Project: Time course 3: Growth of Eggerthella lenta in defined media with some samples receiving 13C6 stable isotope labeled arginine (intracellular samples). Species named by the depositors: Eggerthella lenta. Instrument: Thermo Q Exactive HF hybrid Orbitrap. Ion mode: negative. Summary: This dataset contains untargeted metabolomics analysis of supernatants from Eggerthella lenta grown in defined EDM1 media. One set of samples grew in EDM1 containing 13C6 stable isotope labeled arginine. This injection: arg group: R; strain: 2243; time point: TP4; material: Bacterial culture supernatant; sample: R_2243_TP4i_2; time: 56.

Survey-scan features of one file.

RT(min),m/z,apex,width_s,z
1.04,130.937,1.9e4,2,-
1.04,121.905,1.6e4,3,-
1.05,349.868,1.7e5,5,-
1.05,215.869,1.5e5,4,-
1.05,277.145,1.2e5,2,-
1.05,390.871,1.2e5,4,-
1.05,168.990,1.0e5,3,-
1.05,191.929,7.8e4,3,-
1.05,249.922,7.1e4,5,-
1.05,297.244,7.1e4,2,-
1.05,217.866,7.1e4,4,-
1.05,204.932,5.9e4,4,-
1.05,84.991,4.8e4,3,-
1.05,108.936,4.6e4,7,-
1.05,213.150,4.5e4,3,-
1.05,128.072,4.3e4,9,-
1.05,195.906,4.1e4,4,-
1.05,283.192,4.1e4,2,-
1.05,353.849,3.3e4,3,-
1.05,333.999,2.5e4,3,-
1.05,250.920,2.5e4,3,-
1.05,138.860,2.4e4,3,-
1.05,388.842,2.3e4,5,-
1.05,326.037,2.0e4,4,-
1.06,271.228,1.7e5,3,-
1.06,241.108,5.7e4,4,-
1.06,209.155,5.1e4,2,-
1.06,118.030,2.6e4,4,-
1.06,199.134,2.2e4,3,-
1.07,127.040,9.8e4,3,-
1.07,167.986,9.0e4,3,-
1.07,185.082,7.0e4,4,-
1.07,204.103,6.4e4,3,-
1.07,190.881,5.7e4,13,-
1.07,258.081,4.4e4,11,-
1.07,241.145,3.6e4,5,-
1.07,125.873,3.2e4,3,-
1.07,221.903,3.2e4,6,-
1.07,122.894,2.4e4,3,-
1.07,255.160,2.2e4,3,-
1.09,372.167,1.7e5,3,-
1.09,216.877,1.5e5,4,-
1.09,156.013,1.4e5,10,-
1.09,92.007,6.9e4,6,-
1.09,168.887,6.7e4,3,-
1.09,187.929,5.1e4,13,-
1.09,265.851,5.0e4,3,-
1.09,135.045,4.2e4,3,-
1.09,207.837,4.1e4,7,-
1.09,261.893,3.9e4,2,-
1.09,221.843,3.6e4,3,-
1.09,219.846,3.5e4,3,-
1.09,221.875,3.3e4,3,-
1.09,194.856,2.8e4,3,-
1.09,91.006,2.7e4,3,-
1.09,339.839,2.3e4,4,-
1.09,285.244,2.2e4,3,-
1.09,257.213,2.2e4,3,-
1.09,233.155,2.0e4,4,-
1.09,182.989,1.8e4,3,-
1.09,335.891,1.8e4,3,-
1.10,227.129,2.7e4,4,-
1.10,95.025,2.4e4,8,-
1.10,135.011,1.7e4,3,-
1.11,745.549,1.8e5,2,-
1.11,89.025,1.7e5,11,-
1.11,195.103,1.0e5,5,-
1.11,423.164,9.4e4,5,-
1.11,407.169,9.3e4,5,-
1.11,239.129,5.0e4,4,-
1.11,136.040,2.9e4,5,-
1.11,163.986,2.5e4,5,-
1.12,96.970,2.0e5,3,-
1.12,233.890,2.0e5,2,-
1.12,297.925,9.4e4,5,-
1.12,328.232,6.5e4,2,-
1.12,255.929,5.1e4,5,-
1.12,131.071,3.2e4,9,-
1.13,398.887,2.0e5,3,-
1.13,102.020,1.9e5,7,-
1.13,129.056,1.8e5,9,-
1.13,142.051,1.7e5,54,-
1.13,130.051,1.7e5,10,-
1.13,393.894,1.6e5,4,-
1.13,361.872,1.5e5,2,-
1.13,98.025,1.5e5,8,-
1.13,339.881,1.4e5,2,-
1.13,351.844,1.4e5,3,-
1.13,210.060,1.3e5,7,-
1.13,297.153,1.3e5,2,-
1.13,401.886,1.2e5,3,-
1.13,87.009,1.2e5,11,-
1.13,293.005,1.2e5,2,-
1.13,102.934,1.0e5,5,-
1.13,242.914,1.0e5,2,-
1.13,288.884,9.7e4,5,-
1.13,186.002,8.8e4,5,-
1.13,228.161,8.4e4,3,-
1.13,307.907,8.2e4,3,-
1.13,237.886,7.8e4,8,-
1.13,403.884,7.7e4,2,-
1.13,225.017,7.6e4,3,-
1.13,213.964,7.5e4,4,-
1.13,115.040,7.3e4,11,-
1.13,285.853,6.9e4,3,-
1.13,328.904,5.7e4,3,-
1.13,215.914,5.3e4,2,-
1.13,104.035,5.2e4,232,-
1.13,165.056,5.1e4,5,-
1.13,123.009,5.0e4,9,-
1.13,119.035,4.9e4,5,-
1.13,119.054,4.9e4,6,-
1.13,133.067,4.8e4,6,-
1.13,172.098,4.7e4,10,-
1.13,278.829,4.3e4,3,-
1.13,104.929,4.0e4,4,-
1.13,213.918,3.6e4,9,-
1.13,73.030,3.4e4,4,-
1.13,80.975,2.7e4,9,-
1.13,100.961,2.5e4,5,-
1.13,208.044,2.4e4,7,-
1.13,112.041,2.3e4,10,-
1.14,231.885,1.5e5,5,-
1.14,411.855,1.3e5,4,-
1.14,260.916,8.5e4,5,-
1.14,273.828,8.5e4,5,-
1.14,210.867,8.4e4,4,-
1.14,288.900,5.3e4,5,-
1.14,129.019,4.5e4,7,-
1.14,99.009,4.2e4,10,-
1.14,233.882,4.1e4,4,-
1.14,96.009,3.8e4,6,-
1.14,131.054,3.6e4,7,-
1.14,343.868,3.6e4,5,-
1.14,146.046,3.5e4,7,-
1.14,131.944,3.2e4,5,-
1.14,159.086,3.0e4,7,-
1.14,178.051,2.8e4,6,-
1.14,122.025,2.1e4,6,-
1.15,257.820,1.8e5,5,-
1.15,335.836,1.7e5,4,-
1.15,192.067,1.1e5,9,-
1.15,283.856,1.0e5,3,-
1.15,112.648,1.0e5,5,-
1.15,347.890,9.5e4,4,-
1.15,195.811,8.9e4,6,-
1.15,197.808,8.9e4,6,-
1.15,156.067,6.5e4,56,-
1.15,224.827,5.7e4,3,-
1.15,91.006,3.9e4,6,-
1.15,247.893,3.8e4,7,-
1.15,205.840,3.7e4,10,-
1.15,261.893,3.6e4,5,-
1.15,187.098,3.4e4,7,-
1.15,215.869,3.0e4,4,-
1.15,257.857,3.0e4,21,-
1.15,300.847,2.9e4,5,-
1.15,298.890,2.6e4,4,-
1.15,127.015,2.3e4,9,-
1.15,133.051,2.3e4,7,-
1.15,136.894,2.1e4,10,-
1.15,164.035,1.9e4,5,-
1.16,118.051,1.8e5,20,-
1.16,111.020,1.5e5,12,-
1.16,291.899,7.2e4,4,-
1.16,275.824,6.9e4,5,-
1.16,277.907,6.4e4,5,-
1.16,259.816,5.5e4,5,-
1.16,342.897,5.4e4,5,-
1.16,199.805,5.2e4,5,-
1.16,277.145,4.7e4,2,-
1.16,264.935,4.4e4,4,-
1.16,360.858,4.2e4,3,-
1.16,316.910,4.1e4,12,-
1.16,392.896,3.9e4,3,-
1.16,141.031,3.8e4,18,-
1.16,219.846,3.8e4,5,-
1.16,272.872,3.1e4,4,-
1.16,337.833,3.1e4,3,-
1.16,110.976,3.0e4,5,-
1.16,271.923,2.8e4,11,-
1.16,430.863,2.7e4,4,-
1.16,203.104,2.4e4,13,-
1.16,242.852,2.4e4,4,-
1.16,299.866,1.5e4,5,-
1.18,210.884,1.7e5,5,-
1.18,68.986,1.7e5,5,-
1.18,197.963,1.7e5,4,-
1.18,69.007,1.6e5,4,-
1.18,238.858,1.3e5,5,-
1.18,318.872,1.1e5,3,-
1.18,326.904,9.7e4,5,-
1.18,240.855,7.7e4,4,-
1.18,214.145,4.7e4,3,-
1.18,248.887,4.2e4,3,-
1.18,163.914,4.2e4,7,-
1.18,184.008,4.1e4,9,-
1.18,286.185,3.8e4,8,-
1.18,202.998,3.7e4,5,-
1.18,143.939,3.2e4,13,-
1.18,116.025,2.4e4,13,-
1.18,73.225,1.9e4,3,-
1.18,493.820,1.9e4,8,-
1.18,263.890,1.9e4,5,-
1.19,275.906,1.3e5,6,-
1.19,290.901,8.7e4,4,-
1.19,75.009,6.6e4,9,-
1.19,175.981,5.4e4,6,-
1.19,263.882,4.7e4,4,-
1.19,417.855,3.3e4,5,-
1.19,379.866,2.6e4,5,-
1.19,211.915,2.6e4,7,-
1.19,217.878,2.0e4,9,-
1.19,221.875,1.8e4,7,-
1.20,92.007,8.2e4,141,-
1.20,191.855,8.1e4,7,-
1.20,118.927,4.4e4,4,-
1.20,340.836,2.8e4,5,-
1.20,284.838,2.5e4,7,-
1.20,218.876,2.4e4,7,-
1.20,118.030,2.3e4,8,-
1.20,246.864,2.2e4,3,-
1.20,138.907,2.2e4,5,-
1.20,60.476,1.9e4,4,-
1.20,241.109,1.8e4,5,-
1.21,185.866,4.4e4,7,-
1.21,282.841,3.7e4,7,-
1.21,188.895,1.4e4,3,-
1.21,196.895,1.3e4,3,-
1.22,190.889,1.9e4,7,-
1.23,169.087,6.0e4,3,-
1.23,181.087,5.4e4,3,-
1.23,162.839,5.2e4,7,-
1.23,122.894,5.0e4,7,-
1.23,91.020,4.5e4,5,-
1.23,313.239,4.0e4,3,-
1.23,146.972,3.6e4,11,-
1.23,205.923,3.2e4,5,-
1.23,161.885,3.2e4,5,-
1.23,294.831,2.5e4,3,-
1.23,320.865,2.0e4,3,-
1.23,235.909,2.0e4,3,-
1.23,100.961,1.7e4,3,-
1.23,188.888,1.6e4,3,-
1.24,195.906,1.8e5,6,-
1.24,168.887,1.8e5,7,-
1.24,163.929,1.4e5,6,-
1.24,239.904,1.4e5,6,-
1.24,212.885,1.1e5,4,-
1.24,136.863,1.1e5,7,-
1.24,349.868,1.1e5,8,1
1.24,180.900,1.1e5,6,-
1.24,109.030,1.1e5,13,-
1.24,240.902,1.0e5,5,-
1.24,114.934,9.8e4,7,-
1.24,197.890,9.6e4,6,-
1.24,128.960,9.1e4,29,-
1.24,165.023,8.9e4,5,-
1.24,386.842,6.5e4,5,-
1.24,136.910,6.2e4,7,-
1.24,141.868,6.2e4,8,-
1.24,226.909,5.9e4,7,-
1.24,170.884,5.8e4,7,-
1.24,186.898,5.5e4,6,-
1.24,103.920,5.2e4,7,-
1.24,199.098,5.2e4,3,-
1.24,135.045,5.1e4,4,-
1.24,118.927,5.0e4,4,-
1.24,143.865,4.5e4,7,-
1.24,146.906,4.2e4,24,-
1.24,321.872,4.1e4,5,-
1.24,143.071,4.0e4,3,-
1.24,123.902,3.7e4,4,-
1.24,91.055,3.3e4,3,-
1.24,213.883,3.2e4,7,-
1.24,249.922,3.2e4,3,-
1.24,337.862,3.1e4,6,-
1.24,182.897,3.0e4,8,-
1.24,199.887,2.9e4,4,-
1.24,231.868,2.8e4,8,-
1.24,353.850,2.8e4,5,-
1.24,63.993,2.8e4,7,-
1.24,228.905,2.7e4,5,-
1.24,388.842,2.5e4,6,-
1.24,227.129,2.4e4,3,-
1.24,138.860,2.2e4,5,-
1.24,165.075,2.1e4,5,-
1.24,136.040,1.9e4,4,-
1.24,185.896,1.9e4,4,-
1.24,60.475,1.9e4,5,-
1.24,84.951,1.7e4,4,-
1.24,214.082,1.6e4,6,-
1.24,342.854,1.5e4,4,-
1.24,229.916,1.4e4,5,-
1.24,246.928,1.4e4,3,-
1.25,264.948,2.0e5,3,-
1.25,174.956,6.4e4,8,-
1.25,159.887,6.2e4,5,-
1.25,366.858,6.1e4,8,-
1.25,187.134,6.1e4,3,-
1.25,174.089,4.7e4,12,-
1.25,212.130,4.6e4,5,-
1.25,194.906,3.3e4,5,-
1.25,339.839,3.3e4,7,-
1.25,315.834,3.2e4,4,-
1.25,180.919,3.1e4,5,-
1.25,183.898,3.0e4,8,-
1.25,153.900,3.0e4,4,-
1.25,211.098,2.8e4,5,-
1.25,202.929,2.4e4,4,-
1.25,216.854,2.2e4,5,-
1.25,131.083,2.2e4,7,-
1.25,94.981,2.0e4,5,-
1.25,222.914,2.0e4,4,-
1.25,162.940,1.8e4,3,-
1.25,138.020,1.6e4,6,-
1.25,354.032,1.6e4,4,-
1.25,356.829,1.4e4,3,-
1.25,194.082,1.4e4,6,-
1.25,92.920,1.4e4,4,-
1.25,122.976,1.2e4,3,-
1.27,173.118,1.9e5,3,-
1.27,171.066,1.8e5,3,-
1.27,185.082,1.5e5,3,-
1.27,119.017,1.2e5,3,-
1.27,159.103,1.1e5,6,-
1.27,160.842,5.6e4,9,-
1.27,171.103,4.0e4,5,-
1.27,212.017,3.5e4,28,-
1.28,197.963,1.9e5,11,-
1.28,103.977,3.7e4,12,-
1.28,65.015,1.8e4,6,-
1.28,124.955,1.8e4,6,-
1.29,300.920,1.2e5,11,-
1.29,255.929,3.7e4,2,-
1.29,131.091,3.6e4,13,-
1.29,237.903,2.7e4,5,-
1.29,312.172,2.0e4,3,-
1.29,161.046,1.7e4,6,-
1.30,229.145,1.5e5,3,-
1.30,101.934,8.1e4,10,-
1.30,91.020,6.2e4,19,-
1.30,297.925,5.4e4,9,-
1.30,101.024,3.9e4,21,-
1.30,142.929,3.5e4,15,-
1.30,371.901,2.5e4,6,-
1.31,145.087,1.3e5,2,-
1.31,256.921,1.8e4,8,-
1.32,231.885,8.4e4,6,-
1.32,90.988,5.6e4,15,-
1.32,180.973,5.3e4,8,-
1.32,192.933,3.4e4,6,-
1.32,233.882,3.3e4,8,-
1.32,214.926,2.2e4,7,-
1.32,280.898,2.0e4,5,-
1.33,401.885,1.5e5,3,-
1.33,530.866,1.5e5,3,-
1.33,264.935,1.4e5,5,-
1.33,288.900,1.3e5,6,-
1.33,392.896,1.2e5,3,-
1.33,238.858,1.2e5,9,-
1.33,318.872,1.1e5,5,-
1.33,411.855,1.1e5,6,-
1.33,154.974,8.3e4,4,-
1.33,403.884,8.1e4,3,-
1.33,290.899,7.0e4,6,-
1.33,489.871,6.3e4,3,-
1.33,112.648,6.2e4,6,-
1.33,353.841,5.8e4,3,-
1.33,260.916,5.4e4,8,-
1.33,361.872,5.3e4,5,-
1.33,485.842,5.2e4,3,-
1.33,157.051,5.0e4,3,-
1.33,417.855,4.6e4,9,-
1.33,303.914,4.5e4,7,-
1.33,98.939,4.2e4,6,-
1.33,102.934,4.2e4,6,-
1.33,152.978,4.1e4,5,-
1.33,273.827,3.9e4,6,-
1.33,213.911,3.9e4,5,-
1.33,347.889,3.8e4,6,-
1.33,421.884,3.4e4,4,-
1.33,413.852,3.1e4,6,-
1.33,118.927,3.0e4,7,-
1.33,339.910,3.0e4,7,-
1.34,398.886,1.4e5,3,-
1.34,429.860,8.9e4,2,1
1.34,351.844,7.5e4,4,-
1.34,328.904,4.7e4,5,-
1.34,341.899,4.2e4,6,-
1.34,479.869,3.6e4,3,-
1.34,342.897,3.5e4,5,-
1.34,438.873,2.4e4,4,-
1.35,275.824,3.2e4,6,-
1.35,393.850,1.5e4,8,-
1.36,210.884,2.0e5,10,-
1.36,333.839,1.7e5,9,-
1.36,212.882,1.3e5,8,-
1.36,202.998,3.9e4,9,-
1.36,404.847,3.5e4,9,-
